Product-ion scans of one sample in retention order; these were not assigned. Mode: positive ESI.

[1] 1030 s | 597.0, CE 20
strong (>30%): 269.0 433.0 515.0
medium (5-30%): 187.0 105.0 270.0 351.0 434.0
weak (<5%): 516.0 597.0 435.0 271.0 517.0 188.0

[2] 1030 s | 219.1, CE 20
strong (>30%): 219.1 159.1
medium (5-30%): 177.1 87.0 105.0

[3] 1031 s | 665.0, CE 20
strong (>30%): 269.0 501.0 515.0 433.0 419.0
medium (5-30%): 255.0 665.0 187.0 351.0 337.0 270.0 583.0 434.0 105.0 502.0 597.0

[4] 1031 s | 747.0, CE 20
strong (>30%): 269.0 433.0 515.0 419.0 583.0 501.0 597.0 747.0
medium (5-30%): 255.0 665.0 351.0 270.0 434.0 584.0 516.0

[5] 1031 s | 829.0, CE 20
strong (>30%): 515.0 501.0 433.0 829.0 665.0 269.0
medium (5-30%): 351.0 679.0 419.0 583.0 747.0 434.0 597.0 516.0

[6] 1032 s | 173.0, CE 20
strong (>30%): 70.1
medium (5-30%): 116.1 130.1 105.0 158.1
weak (<5%): 91.0 72.1 112.1 71.1 71.1

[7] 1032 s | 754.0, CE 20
strong (>30%): 515.0 269.0 433.0 501.0
medium (5-30%): 597.0 419.0 351.0 679.0 665.0 255.0 516.0 434.0 187.0 583.0 383.1

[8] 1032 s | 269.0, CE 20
strong (>30%): 105.0
medium (5-30%): 187.0
weak (<5%): 106.0

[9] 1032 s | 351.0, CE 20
strong (>30%): 105.0 187.0
medium (5-30%): 269.0
weak (<5%): 106.0 188.0 270.0

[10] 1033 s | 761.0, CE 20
strong (>30%): 433.0 515.0 269.0 597.0 761.0
medium (5-30%): 679.0 351.0 516.0 434.0 598.0 270.0 187.0
weak (<5%): 680.0 105.0 435.0 517.0 599.0 352.0

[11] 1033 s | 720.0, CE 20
strong (>30%): 269.0 433.0 515.0
medium (5-30%): 597.0 187.0 679.0 351.0 516.0 434.0 105.0 270.0 598.0
weak (<5%): 501.0

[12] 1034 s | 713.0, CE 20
strong (>30%): 269.0 433.0 515.0
medium (5-30%): 501.0 383.1 597.0 419.0 351.0 187.0 255.0 583.0 679.0 516.0 105.0 434.0 270.0 547.1 665.0 219.1

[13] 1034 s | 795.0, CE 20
strong (>30%): 515.0 433.0 269.0 501.0
medium (5-30%): 597.0 679.0 516.0 383.1 629.1 351.0 419.0 747.0 761.0 583.0 547.1 665.0 434.0

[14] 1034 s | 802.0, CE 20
strong (>30%): 515.0 433.0 269.0 597.0 679.0
medium (5-30%): 761.0 516.0 351.0 187.0 598.0

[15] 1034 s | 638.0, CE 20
strong (>30%): 269.0 433.0 515.0
medium (5-30%): 187.0 351.0 597.0 105.0 516.0 270.0 434.0
weak (<5%): 598.0 435.0 517.0

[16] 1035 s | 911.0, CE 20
strong (>30%): 515.0 433.0 911.0 501.0 597.0 269.0 583.0 829.0 747.0
medium (5-30%): 679.0 665.0 516.0

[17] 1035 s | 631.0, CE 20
strong (>30%): 269.0 433.0 515.0
medium (5-30%): 105.0 501.0 383.1 187.0 255.0 419.0 597.0 351.0 219.1 516.0 583.0 465.1 547.1 270.0 434.0
weak (<5%): 629.1 301.1 502.0

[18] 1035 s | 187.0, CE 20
strong (>30%): 105.0
weak (<5%): 106.0 123.0

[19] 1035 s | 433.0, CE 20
strong (>30%): 105.0 269.0 187.0
medium (5-30%): 270.0
weak (<5%): 188.0 433.0 351.0 106.0 271.0

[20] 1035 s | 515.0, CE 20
strong (>30%): 269.0 187.0 433.0 105.0
medium (5-30%): 351.0 515.0 270.0
weak (<5%): 434.0 188.0 271.0 352.0 435.0

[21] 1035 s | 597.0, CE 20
strong (>30%): 269.0 433.0 515.0
medium (5-30%): 187.0 105.0 270.0 351.0 597.0
weak (<5%): 434.0 516.0 435.0 188.0 271.0 517.0

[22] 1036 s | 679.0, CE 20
strong (>30%): 269.0 515.0 433.0
medium (5-30%): 679.0 351.0 516.0 597.0 187.0 434.0 270.0 105.0
weak (<5%): 517.0 352.0 598.0 435.0 271.0

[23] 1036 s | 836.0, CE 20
strong (>30%): 515.0 433.0 269.0 679.0
medium (5-30%): 597.0 501.0 351.0 583.0 665.0 516.0 829.0 419.0 747.0 434.0 761.0 187.0 680.0

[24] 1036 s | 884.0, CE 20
strong (>30%): 515.0 433.0 269.0 597.0 679.0
medium (5-30%): 843.0 761.0 516.0 680.0 351.0

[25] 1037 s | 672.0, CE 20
strong (>30%): 269.0 433.0 515.0
medium (5-30%): 501.0 187.0 419.0 351.0 105.0 255.0 597.0 434.0 270.0 665.0 516.0
weak (<5%): 583.0

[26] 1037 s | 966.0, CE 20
strong (>30%): 515.0 433.0 679.0 597.0 269.0 843.0
medium (5-30%): 761.0 925.0

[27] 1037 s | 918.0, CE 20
strong (>30%): 515.0 433.0 597.0 269.0 679.0
medium (5-30%): 843.0 761.0 501.0 665.0 516.0 829.0 583.0

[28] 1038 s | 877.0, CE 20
strong (>30%): 515.0 433.0 269.0 597.0 679.0
medium (5-30%): 501.0 761.0 843.0 665.0 747.0 419.0 829.0 583.0 383.1

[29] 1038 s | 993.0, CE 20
strong (>30%): 515.0 993.0 501.0 679.0 829.0 665.0 433.0
medium (5-30%): 597.0 843.0 747.0 583.0 516.0 269.0

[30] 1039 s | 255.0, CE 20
strong (>30%): 105.0
medium (5-30%): 91.0
weak (<5%): 173.0 187.0 106.0

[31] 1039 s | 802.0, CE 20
strong (>30%): 515.0 433.0 269.0 597.0
medium (5-30%): 679.0 761.0 516.0 351.0 434.0 187.0 598.0 762.0
weak (<5%): 680.0 105.0 270.0

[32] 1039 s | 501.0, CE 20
strong (>30%): 269.0 187.0 105.0 255.0 419.0
medium (5-30%): 433.0 173.0 351.0 337.0 501.0 270.0
weak (<5%): 91.0 420.0 256.0 188.0 106.0

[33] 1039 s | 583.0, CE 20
strong (>30%): 269.0 419.0 255.0 187.0
medium (5-30%): 433.0 501.0 105.0 515.0 270.0 351.0
weak (<5%): 420.0 434.0 583.0 502.0 173.0 256.0 271.0

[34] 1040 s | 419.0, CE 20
strong (>30%): 105.0 187.0 269.0
medium (5-30%): 255.0 173.0 91.0
weak (<5%): 270.0 188.0 256.0 106.0

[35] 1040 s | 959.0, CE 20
strong (>30%): 515.0 433.0 679.0 269.0 597.0 843.0 761.0
medium (5-30%): 501.0 829.0 925.0 665.0 351.0

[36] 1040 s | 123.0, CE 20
strong (>30%): 81.0

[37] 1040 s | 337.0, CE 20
strong (>30%): 105.0 187.0
medium (5-30%): 255.0 91.0 173.0 269.0
weak (<5%): 106.0 188.0

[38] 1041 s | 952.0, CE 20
strong (>30%): 515.0 433.0 679.0 597.0 269.0
medium (5-30%): 843.0 761.0

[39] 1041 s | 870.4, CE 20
strong (>30%): 515.0 433.0 269.0 597.0 679.0
medium (5-30%): 843.0 761.0 501.0 516.0

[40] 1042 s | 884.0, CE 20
strong (>30%): 515.0 433.0 597.0 679.0 269.0
medium (5-30%): 843.0 761.0 516.0 351.0 598.0 680.0 434.0 844.0 762.0

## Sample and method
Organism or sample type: Homo sapiens
Mass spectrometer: Bruker Impact II QqTOF
Sample: method: HILIC; SeQuant ZIC-pHILIC Column; Bruker Impact II QqTOF; material: serum; clinical group: compensated NAFLD-related cirrhosis; chromatography: HILIC; SeQuant ZIC-pHILIC Column
Study: Cirrhosis-related metabolomics study
Accession: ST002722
